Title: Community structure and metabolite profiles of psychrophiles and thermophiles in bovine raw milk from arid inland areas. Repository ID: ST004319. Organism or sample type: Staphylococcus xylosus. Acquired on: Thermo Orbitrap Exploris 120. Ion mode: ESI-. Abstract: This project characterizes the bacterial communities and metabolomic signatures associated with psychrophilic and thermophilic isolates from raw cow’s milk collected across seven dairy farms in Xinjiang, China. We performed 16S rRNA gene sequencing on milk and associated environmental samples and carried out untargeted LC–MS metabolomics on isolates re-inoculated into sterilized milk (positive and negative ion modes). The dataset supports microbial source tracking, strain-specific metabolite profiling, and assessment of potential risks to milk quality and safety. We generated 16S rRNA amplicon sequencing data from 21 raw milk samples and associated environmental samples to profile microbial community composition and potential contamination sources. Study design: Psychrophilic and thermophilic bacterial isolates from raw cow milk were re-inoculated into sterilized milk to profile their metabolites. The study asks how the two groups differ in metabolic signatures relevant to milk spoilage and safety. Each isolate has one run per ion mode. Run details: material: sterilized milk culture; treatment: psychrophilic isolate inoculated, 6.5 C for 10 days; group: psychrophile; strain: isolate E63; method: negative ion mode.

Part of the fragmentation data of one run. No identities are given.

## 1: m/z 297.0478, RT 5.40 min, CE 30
281.0181 25
297.0487 100

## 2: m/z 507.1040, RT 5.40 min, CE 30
66.9260 11
113.0989 11
114.9646 12
153.0081 12
401.2206 23
461.0982 100

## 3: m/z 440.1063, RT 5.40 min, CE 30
79.5863 85
103.0244 88
127.8217 100
174.9785 94

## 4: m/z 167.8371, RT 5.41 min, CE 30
53.9226 9
116.1093 9
132.8684 100
167.8377 41

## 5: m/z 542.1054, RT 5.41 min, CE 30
61.9885 100
62.7512 13
63.5818 12
68.1175 13
190.7968 13
198.5821 14

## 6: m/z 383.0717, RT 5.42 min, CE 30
138.9694 97
336.7442 100
337.3447 97
338.3619 96

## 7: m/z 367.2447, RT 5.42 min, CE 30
75.4042 83
84.2150 90
112.2003 100
179.2500 73
215.7681 84

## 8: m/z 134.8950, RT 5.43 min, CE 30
134.0477 2
134.8672 8
134.8951 100
134.9222 1
134.9397 1
135.0458 1

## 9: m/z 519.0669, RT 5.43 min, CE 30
148.9395 38
156.9220 42
282.9604 42
297.2412 35
347.0130 49
349.0122 100

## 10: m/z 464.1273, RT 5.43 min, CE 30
61.9885 100
89.5893 5
147.6449 5
242.1146 5
362.1957 5

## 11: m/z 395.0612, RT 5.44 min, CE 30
116.9292 54
152.9948 23
226.9873 100
251.9134 16
269.0337 81
270.0385 17
337.0793 17
349.0112 38
359.0857 20

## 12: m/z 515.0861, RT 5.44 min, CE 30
183.8347 4
347.0122 100
348.0135 12
461.0999 20
462.1033 4

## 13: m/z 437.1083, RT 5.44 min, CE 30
269.0344 100
269.0715 4
270.0359 6
287.0443 5
401.1332 8
419.3677 5

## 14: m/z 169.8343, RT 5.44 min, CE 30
125.0247 56
132.8685 29
134.8659 100
145.8570 7
169.8347 29

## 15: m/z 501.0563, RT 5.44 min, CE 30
116.9290 73
135.1172 34
161.8432 28
178.9188 34
231.0170 93
422.4438 36
429.7221 35
439.0200 100
454.0000 45
472.0184 91

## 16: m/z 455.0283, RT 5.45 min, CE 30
56.0594 13
173.9127 15
391.2380 100
409.2451 76

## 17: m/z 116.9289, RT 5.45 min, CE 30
73.0297 1
99.9260 2
116.9289 100

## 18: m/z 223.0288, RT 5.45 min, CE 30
83.9956 2
219.1173 2
223.0289 100

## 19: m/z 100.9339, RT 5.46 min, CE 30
57.0347 1
59.0140 1
73.0298 2
100.9339 100

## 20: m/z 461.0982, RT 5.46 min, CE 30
329.0017 35
329.6922 11
443.0868 15
461.0974 100

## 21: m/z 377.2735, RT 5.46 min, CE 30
53.7008 81
53.9927 94
71.2124 95
78.2740 79
113.1903 100
129.6750 96
167.1632 86
168.9791 80
274.6345 96

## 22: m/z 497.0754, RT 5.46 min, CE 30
63.9865 30
75.8494 28
80.0381 33
80.8369 32
174.4820 30
461.1017 100

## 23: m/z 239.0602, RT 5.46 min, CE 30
91.0222 7
223.0289 100
224.0295 41
225.0261 6

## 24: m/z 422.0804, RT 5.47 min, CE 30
52.4486 5
61.9885 100
116.9291 4

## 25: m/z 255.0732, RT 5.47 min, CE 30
74.2034 100
217.8644 95

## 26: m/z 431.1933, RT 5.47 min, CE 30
100.9339 3
116.9285 6
162.9164 12
177.9036 9
178.9114 25
179.9184 3
194.9065 2
413.1832 14
414.1880 2
431.1937 100

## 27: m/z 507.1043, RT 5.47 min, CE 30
54.0545 9
145.9825 8
165.1813 9
173.2177 11
175.8891 8
237.8030 10
398.7213 9
405.7221 9
461.0995 100
462.1004 12

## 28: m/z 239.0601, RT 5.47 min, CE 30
91.0223 8
223.0289 100
224.0294 38
225.0260 6

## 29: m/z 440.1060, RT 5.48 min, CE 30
51.5647 78
72.7956 89
75.0396 83
86.8206 87
174.4554 83
227.9061 81
269.0340 100

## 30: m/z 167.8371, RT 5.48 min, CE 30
42.3711 7
61.1851 8
132.8684 100
167.8373 35

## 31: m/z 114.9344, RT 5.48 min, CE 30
45.0056 4
71.0142 7
114.9345 100

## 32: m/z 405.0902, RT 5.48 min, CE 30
61.9887 8
226.9875 100
227.9882 5
244.9986 5
269.0347 88
270.0359 13
271.0343 12
272.0338 13
359.0844 14
360.8326 5

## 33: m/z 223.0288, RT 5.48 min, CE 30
50.3934 2
53.8883 2
62.3209 2
79.1706 2
84.1892 2
171.2375 1
223.0289 100

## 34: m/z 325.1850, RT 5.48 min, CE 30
134.9077 5
166.1002 5
192.8728 5
213.8062 5
325.1853 100

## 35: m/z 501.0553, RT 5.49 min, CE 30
64.9378 25
116.9291 81
149.1230 25
204.7846 23
231.0156 46
439.0236 37
465.0382 30
472.0208 100
501.0589 41

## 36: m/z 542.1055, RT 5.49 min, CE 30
61.9885 100
235.8005 13
251.2287 14
365.2915 16
502.2118 14

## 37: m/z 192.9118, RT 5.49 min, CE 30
90.4338 18
117.7816 20
174.9019 54
192.9124 100

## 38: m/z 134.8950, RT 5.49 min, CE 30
134.0477 2
134.8672 8
134.8951 100
134.9163 1
134.9220 1
134.9395 1
135.0315 1

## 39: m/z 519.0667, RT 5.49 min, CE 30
116.9290 31
149.0852 29
235.7668 30
348.0115 77
349.0112 100
353.2458 34

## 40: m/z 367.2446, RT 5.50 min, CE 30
53.6536 75
80.0108 75
99.4702 93
314.9839 100

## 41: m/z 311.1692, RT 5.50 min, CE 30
183.0128 1
311.1692 100

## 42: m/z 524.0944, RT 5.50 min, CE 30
61.9885 100
391.2360 50
392.2361 17
483.8980 16

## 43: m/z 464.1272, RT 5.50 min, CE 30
54.8880 4
61.9885 100
69.0316 4
92.6434 5
95.8502 5
128.7936 4
140.6668 4
174.3956 4
309.3943 4
457.8292 4

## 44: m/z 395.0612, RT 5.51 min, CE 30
56.0341 17
61.9885 23
87.8633 13
116.9291 50
152.9969 31
194.9047 14
226.9878 79
269.0352 53
311.1690 100
349.0115 38

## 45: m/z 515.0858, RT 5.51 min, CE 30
346.9576 4
347.0119 100
348.0127 6
461.0961 18

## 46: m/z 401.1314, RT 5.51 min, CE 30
251.0236 5
269.0344 100
270.0356 7

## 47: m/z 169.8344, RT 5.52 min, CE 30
100.9742 6
125.0247 46
132.8682 32
134.8658 100
169.8346 37

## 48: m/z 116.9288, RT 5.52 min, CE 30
73.0298 1
99.9260 2
116.9289 100

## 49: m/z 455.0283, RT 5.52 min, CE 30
54.9452 23
176.9281 18
391.2369 100
409.2458 97
419.0525 23

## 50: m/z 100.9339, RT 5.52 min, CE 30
59.0139 1
73.0297 2
100.9339 100

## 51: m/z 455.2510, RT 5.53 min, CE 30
391.2340 95
409.2436 100
410.2464 18
453.0572 13

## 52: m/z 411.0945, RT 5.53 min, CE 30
59.9487 13
276.3197 14
312.6828 16
347.1350 82
392.2338 18
411.0954 100

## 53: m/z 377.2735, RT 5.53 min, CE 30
63.0761 80
81.0447 85
81.4215 100
90.5691 81
224.6942 98

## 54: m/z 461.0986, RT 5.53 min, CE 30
229.0256 9
329.0008 36
347.0128 20
443.0844 11
449.0586 9
461.0997 100

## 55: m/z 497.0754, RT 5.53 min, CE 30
94.9812 5
100.9343 5
106.8831 4
116.9287 9
156.0326 4
274.8799 7
311.1695 6
347.0083 7
461.0984 100
462.1026 15

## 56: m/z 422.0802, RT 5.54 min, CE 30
61.9886 100
95.8841 14
345.1471 15
378.0700 17

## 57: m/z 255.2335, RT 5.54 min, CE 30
219.8468 8
255.2336 100

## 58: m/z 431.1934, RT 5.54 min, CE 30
95.0598 5
116.9289 7
162.9163 11
177.9042 9
178.9114 18
373.8138 6
413.1852 13
431.1935 100

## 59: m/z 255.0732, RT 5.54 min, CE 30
57.9305 93
68.8813 100
170.0445 97

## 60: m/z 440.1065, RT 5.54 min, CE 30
73.8779 50
199.8916 43
211.1894 51
269.0343 100
282.0331 40
311.2647 46
363.3170 43
386.2321 46

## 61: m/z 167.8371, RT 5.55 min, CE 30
46.1535 7
47.5489 9
93.7734 8
132.8682 100
139.1411 8
167.8370 49

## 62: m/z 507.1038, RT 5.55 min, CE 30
338.8450 9
352.7036 9
423.8143 10
461.0991 100
462.1029 19

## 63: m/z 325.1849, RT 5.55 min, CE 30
62.5796 4
130.1855 4
301.7347 5
325.1855 100

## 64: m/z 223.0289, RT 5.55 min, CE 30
166.0636 29
195.1395 31
223.0289 100

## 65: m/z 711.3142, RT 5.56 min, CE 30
309.1750 100
310.1779 6

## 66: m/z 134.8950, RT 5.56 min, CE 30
134.0478 2
134.8672 7
134.8951 100
134.9223 1
134.9391 1
135.0315 1

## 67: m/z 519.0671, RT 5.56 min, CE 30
55.9332 34
116.9296 49
347.0125 55
348.0128 47
349.0109 100

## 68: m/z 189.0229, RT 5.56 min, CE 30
59.4796 4
108.5337 4
136.5111 3
174.1364 4
189.0229 100

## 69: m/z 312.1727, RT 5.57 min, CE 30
96.9602 1
98.9561 4
98.9635 1
116.9289 1
134.0476 1
183.0136 2
184.0203 1
293.2126 2
312.1731 100

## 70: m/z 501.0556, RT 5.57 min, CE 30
116.9291 63
231.0152 56
297.1774 22
316.1386 23
321.2259 24
391.2828 33
439.0207 55
455.0187 27
465.0374 38
472.0188 100

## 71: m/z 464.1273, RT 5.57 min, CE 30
56.3766 4
61.9885 100
72.1139 3
88.7984 3
196.3543 4
419.0518 4

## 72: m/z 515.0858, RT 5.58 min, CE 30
347.0117 100
348.0139 6
461.0984 20

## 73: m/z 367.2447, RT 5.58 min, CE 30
59.6246 49
61.7760 57
61.8617 53
133.4129 58
185.0152 52
309.1732 100

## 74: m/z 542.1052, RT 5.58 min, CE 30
61.9885 100
69.3469 12
69.3578 10
218.3674 10
309.9578 10
329.6784 9
344.5774 10

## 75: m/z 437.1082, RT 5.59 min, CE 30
120.9605 49
269.0342 100
270.0365 7
393.2972 3
401.1315 4

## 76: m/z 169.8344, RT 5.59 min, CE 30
68.9436 5
125.0249 43
132.8680 27
134.8658 100
169.8344 37

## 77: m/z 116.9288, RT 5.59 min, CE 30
73.0298 1
99.9261 2
116.9289 100

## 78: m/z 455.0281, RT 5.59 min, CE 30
322.8219 11
391.2361 100
409.2448 87
419.0511 13

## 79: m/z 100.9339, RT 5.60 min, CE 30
59.0139 1
73.0298 2
100.9339 100

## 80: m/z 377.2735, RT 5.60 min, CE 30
51.3558 37
62.8589 32
116.9289 100
134.4941 36
139.1752 34
231.5217 34
309.1745 56

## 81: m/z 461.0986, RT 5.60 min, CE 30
132.9611 7
137.8807 6
301.2607 6
329.0014 21
347.0126 13
431.3015 8
443.0838 7
461.0995 100

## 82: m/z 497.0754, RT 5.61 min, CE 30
94.9813 5
100.9340 5
146.9590 3
268.2381 4
274.8802 4
347.0096 5
461.0989 100
462.1019 14
467.2800 4

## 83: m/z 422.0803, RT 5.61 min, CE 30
52.6490 12
53.8011 11
53.9073 11
54.3281 13
55.5370 12
57.3378 13
61.9885 100
66.2864 12
97.4508 12
118.7349 13

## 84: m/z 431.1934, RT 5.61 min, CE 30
100.9337 3
116.9289 5
162.9164 13
177.9034 9
178.9115 29
179.9203 2
205.9353 3
413.1833 16
414.1837 2
431.1936 100

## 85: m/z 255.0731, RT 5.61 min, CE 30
53.0844 100
91.9191 95
154.8484 89

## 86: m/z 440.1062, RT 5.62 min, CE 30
100.9341 12
122.9564 21
269.0342 100
270.0356 48
271.0336 47

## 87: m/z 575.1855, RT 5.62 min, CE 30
129.0565 7
173.0459 37
274.8813 100
275.8797 14
333.9717 6
388.9688 65
389.9702 12
406.9809 24

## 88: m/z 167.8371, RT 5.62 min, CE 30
46.7162 6
52.2803 5
55.3587 5
132.8683 100
138.9306 6
167.8367 27

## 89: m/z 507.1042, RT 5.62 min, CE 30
111.0134 6
121.0627 7
461.0991 100
462.0980 14

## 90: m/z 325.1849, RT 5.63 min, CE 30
93.9749 4
106.5725 3
132.6165 3
224.4159 3
325.1855 100

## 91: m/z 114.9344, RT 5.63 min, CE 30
76.6747 4
114.9344 100

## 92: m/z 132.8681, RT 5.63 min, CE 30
71.9943 7
73.0183 7
78.0723 6
115.9214 28
132.8683 100

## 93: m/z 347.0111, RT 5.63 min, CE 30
132.9485 7
214.9151 35
329.0021 34
347.0121 100

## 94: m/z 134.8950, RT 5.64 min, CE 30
134.0475 1
134.8672 8
134.8951 100
134.9225 1
134.9400 1
135.0318 1

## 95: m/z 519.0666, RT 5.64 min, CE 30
116.9289 41
307.1070 26
347.0105 35
348.0124 62
349.0115 100

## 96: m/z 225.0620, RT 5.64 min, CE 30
102.5485 100
106.2694 96

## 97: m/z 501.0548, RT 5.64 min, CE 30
86.0551 21
116.9293 62
231.0163 76
439.0227 82
454.0133 25
455.0168 27
465.0347 39
472.0184 100
501.0561 26

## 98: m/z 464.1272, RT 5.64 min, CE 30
61.9885 100

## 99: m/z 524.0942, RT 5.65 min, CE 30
61.9886 100
76.9914 8
361.1077 7
391.2360 43

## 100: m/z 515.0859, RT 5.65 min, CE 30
347.0118 100
348.0120 9
461.0990 20

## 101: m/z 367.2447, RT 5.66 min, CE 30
55.0300 97
86.0681 92
88.8812 98
97.9576 94
122.8560 87
137.8940 88
166.1809 100
339.7183 91
342.3389 88
347.2572 99

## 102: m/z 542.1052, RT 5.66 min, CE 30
58.9211 9
61.9885 100
283.3374 10
427.4751 10

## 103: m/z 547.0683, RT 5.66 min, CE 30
95.7041 4
173.0977 4
241.5019 4
515.0425 100
516.0472 18

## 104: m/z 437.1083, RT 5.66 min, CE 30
269.0344 100
270.0354 9
353.2014 4
401.1340 6

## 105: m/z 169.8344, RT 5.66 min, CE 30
81.9563 6
125.0250 32
132.8681 33
134.0314 5
134.8656 100
169.8341 38

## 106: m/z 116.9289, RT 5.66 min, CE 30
73.0297 1
99.9261 2
116.9289 100

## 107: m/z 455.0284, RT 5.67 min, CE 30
56.9512 8
214.2541 10
391.2343 100
409.2458 92
419.0509 15

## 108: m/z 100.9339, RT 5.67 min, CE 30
59.0139 1
73.0298 2
100.9339 100

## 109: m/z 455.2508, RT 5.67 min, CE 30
57.0235 6
130.8427 7
387.9063 8
391.2349 100
409.2479 97
410.2462 14

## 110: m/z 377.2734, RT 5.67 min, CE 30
80.1061 34
96.0106 41
116.9293 100
134.9498 38
160.9210 35

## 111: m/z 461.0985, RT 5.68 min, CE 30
151.0929 6
161.0677 6
189.2374 6
329.0008 27
347.0111 10
443.0907 10
461.0994 100

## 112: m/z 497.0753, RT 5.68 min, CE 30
61.9885 3
100.9341 5
116.9292 4
268.2356 5
274.8818 5
347.0133 5
461.0998 100
461.1848 4
462.1011 18

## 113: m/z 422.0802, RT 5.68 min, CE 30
50.2510 21
59.3389 23
61.9885 100
62.3860 18
118.7802 20
120.0053 21
353.2029 38

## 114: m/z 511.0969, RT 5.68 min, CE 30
116.9289 18
265.0292 28
285.0357 51
305.0422 39
325.0481 88
345.0540 31
410.0471 19
464.0944 18
465.0979 17
511.1015 100

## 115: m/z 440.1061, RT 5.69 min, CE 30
55.7790 41
109.5755 41
183.0296 41
269.0347 100

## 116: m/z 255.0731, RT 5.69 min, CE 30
95.1038 100
97.1070 87
120.1378 94

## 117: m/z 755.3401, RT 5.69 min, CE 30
116.9295 8
122.9028 8
263.7773 9
264.1800 9
279.2349 17
339.2267 8
353.2019 100
439.1582 8

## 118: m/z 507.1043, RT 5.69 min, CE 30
129.0570 7
183.9433 8
329.0004 8
461.0986 100
462.1014 19
482.0222 7
